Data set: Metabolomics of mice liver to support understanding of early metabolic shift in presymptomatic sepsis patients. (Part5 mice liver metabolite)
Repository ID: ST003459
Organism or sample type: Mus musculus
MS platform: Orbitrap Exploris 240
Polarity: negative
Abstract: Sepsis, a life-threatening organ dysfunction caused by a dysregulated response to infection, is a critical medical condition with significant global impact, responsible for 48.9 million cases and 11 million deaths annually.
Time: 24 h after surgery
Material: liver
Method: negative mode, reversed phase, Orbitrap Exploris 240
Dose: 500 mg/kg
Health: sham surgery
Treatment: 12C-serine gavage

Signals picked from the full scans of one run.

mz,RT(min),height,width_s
344.183,5.30,1.9e5,3
396.026,5.30,1.6e5,3
385.997,5.30,1.6e5,3
377.965,5.30,1.2e5,3
323.982,5.30,1.1e5,3
351.028,5.30,9.5e4,2
257.914,5.30,8.8e4,26
331.178,5.30,6.2e4,3
429.210,5.30,5.8e4,3
361.955,5.30,4.8e4,3
340.005,5.31,3.0e5,3
342.002,5.31,2.0e5,3
352.030,5.31,1.2e5,3
315.065,5.31,9.1e4,2
531.222,5.31,8.4e4,3
367.990,5.31,6.7e4,3
155.119,5.31,5.1e4,3
341.013,5.32,9.3e4,3
400.232,5.32,7.6e4,3
343.010,5.32,4.9e4,3
487.279,5.32,4.6e4,3
417.962,5.33,2.4e5,3
372.964,5.33,2.1e5,3
151.027,5.33,1.5e5,3
482.918,5.33,1.4e5,3
346.064,5.33,1.2e5,3
346.162,5.33,7.6e4,5
384.993,5.33,6.0e4,3
443.910,5.33,5.8e4,3
445.908,5.33,5.8e4,3
423.997,5.33,5.7e4,3
374.961,5.33,5.4e4,3
411.927,5.33,5.2e4,3
450.982,5.33,4.5e4,3
380.968,5.33,4.4e4,5
627.841,5.33,4.2e4,3
102.949,5.34,3.1e5,7
295.094,5.34,2.9e5,3
351.056,5.34,1.9e5,3
277.083,5.34,1.2e5,3
290.118,5.34,7.9e4,3
527.916,5.34,5.6e4,3
309.109,5.35,2.3e5,3
131.035,5.35,5.9e4,3
316.152,5.35,4.6e4,3
721.401,5.37,1.9e5,3
312.095,5.38,7.9e4,3
292.167,5.39,2.4e5,3
338.859,5.40,7.9e4,10
378.134,5.40,7.1e4,3
209.834,5.41,1.0e5,8
129.867,5.41,7.6e4,9
248.904,5.41,6.2e4,9
233.861,5.41,4.8e4,8
185.884,5.41,4.5e4,10
207.837,5.42,2.9e5,9
211.918,5.42,2.0e5,9
170.833,5.42,1.3e5,10
161.850,5.42,1.2e5,9
219.863,5.42,9.7e4,9
144.067,5.42,9.1e4,3
238.875,5.42,8.7e4,9
148.879,5.42,6.8e4,10
465.787,5.42,6.7e4,9
293.885,5.42,6.0e4,7
228.846,5.42,5.7e4,9
303.913,5.42,5.2e4,9
476.776,5.42,4.6e4,10
246.965,5.42,4.1e4,10
219.845,5.43,2.6e5,10
233.096,5.43,2.4e5,3
389.984,5.43,2.3e5,3
400.013,5.43,1.9e5,3
221.843,5.43,1.8e5,9
357.961,5.43,1.7e5,3
163.847,5.43,1.3e5,9
410.042,5.43,1.2e5,3
167.928,5.43,1.1e5,10
359.958,5.43,1.0e5,3
172.830,5.43,9.7e4,10
257.819,5.43,9.6e4,10
321.985,5.43,9.4e4,3
201.889,5.43,7.2e4,9
265.851,5.43,7.1e4,9
213.915,5.43,6.9e4,9
332.014,5.43,6.7e4,3
223.902,5.43,6.7e4,11
365.044,5.43,6.2e4,3
221.093,5.43,5.3e4,3
91.912,5.43,5.2e4,11
189.870,5.43,5.1e4,8
199.805,5.43,5.0e4,8
243.890,5.43,5.0e4,9
119.908,5.43,4.6e4,7
279.906,5.43,4.5e4,7
168.836,5.45,8.6e4,10
389.187,5.45,7.1e4,3
213.873,5.45,5.5e4,8
443.049,5.45,4.4e4,3
183.848,5.46,1.8e5,10
326.830,5.46,1.4e5,10
157.872,5.46,1.4e5,41
274.141,5.46,1.2e5,3
185.845,5.46,1.2e5,10
238.858,5.46,1.0e5,10
248.887,5.46,9.4e4,10
182.897,5.46,9.0e4,10
240.855,5.46,7.3e4,10
451.082,5.46,6.2e4,3
441.053,5.46,6.2e4,3
203.906,5.46,5.3e4,10
205.840,5.47,3.1e5,9
255.822,5.47,9.7e4,10
549.305,5.47,6.1e4,3
316.801,5.47,4.5e4,7
267.848,5.47,4.5e4,9
283.856,5.47,4.4e4,7
242.852,5.47,4.4e4,9
252.916,5.47,4.3e4,9
197.808,5.48,9.1e4,9
195.811,5.48,8.9e4,8
123.878,5.48,4.6e4,9
224.896,5.48,4.5e4,7
207.976,5.49,4.8e4,13
286.177,5.50,1.7e5,3
298.984,5.50,1.2e5,3
431.037,5.50,1.2e5,5
330.022,5.50,9.5e4,4
349.868,5.50,9.1e4,63
332.964,5.50,8.1e4,3
386.118,5.50,7.5e4,3
334.960,5.50,6.6e4,5
319.994,5.50,5.8e4,3
334.035,5.50,5.4e4,3
272.125,5.51,3.2e5,3
442.173,5.51,2.8e5,3
512.156,5.51,2.6e5,3
363.050,5.51,2.1e5,3
359.055,5.51,1.9e5,3
436.135,5.51,1.9e5,3
513.162,5.51,1.9e5,3
326.060,5.51,1.8e5,3
488.178,5.51,1.7e5,3
263.026,5.51,1.7e5,3
385.032,5.51,1.7e5,5
232.931,5.51,1.6e5,10
321.001,5.51,1.5e5,3
463.983,5.51,1.2e5,3
315.049,5.51,1.1e5,4
154.089,5.51,1.0e5,3
457.146,5.51,9.4e4,3
360.177,5.51,9.0e4,3
240.109,5.51,8.8e4,3
255.044,5.51,8.7e4,3
316.057,5.51,7.4e4,3
638.917,5.51,7.4e4,3
229.937,5.51,7.3e4,8
302.080,5.51,6.8e4,3
325.014,5.51,6.8e4,3
306.028,5.51,6.7e4,3
434.980,5.51,5.9e4,3
143.952,5.51,5.9e4,8
301.152,5.51,5.7e4,3
392.113,5.51,5.0e4,3
473.988,5.51,5.0e4,3
378.008,5.51,4.5e4,3
302.136,5.51,4.4e4,7
489.167,5.52,3.2e5,3
536.225,5.52,1.7e5,2
296.987,5.52,1.7e5,4
376.011,5.52,1.6e5,3
331.030,5.52,1.6e5,3
386.039,5.52,1.5e5,3
309.013,5.52,1.4e5,3
288.091,5.52,1.2e5,3
241.083,5.52,1.1e5,5
662.158,5.52,1.0e5,3
335.043,5.52,1.0e5,3
171.116,5.52,9.3e4,3
305.989,5.52,9.0e4,3
262.018,5.52,8.8e4,3
277.060,5.52,8.1e4,4
557.155,5.52,8.0e4,3
272.047,5.52,6.5e4,3
309.984,5.52,6.4e4,3
301.988,5.52,6.1e4,3
287.089,5.52,6.0e4,5
399.172,5.52,5.6e4,3
546.254,5.52,5.4e4,3
316.018,5.52,4.8e4,3
186.934,5.52,4.5e4,6
465.983,5.52,4.1e4,3
357.226,5.53,2.4e5,3
316.038,5.53,1.6e5,3
355.076,5.53,1.5e5,3
310.118,5.53,1.5e5,3
274.141,5.53,1.5e5,4
388.134,5.53,1.2e5,3
563.243,5.53,7.7e4,3
375.003,5.53,7.0e4,3
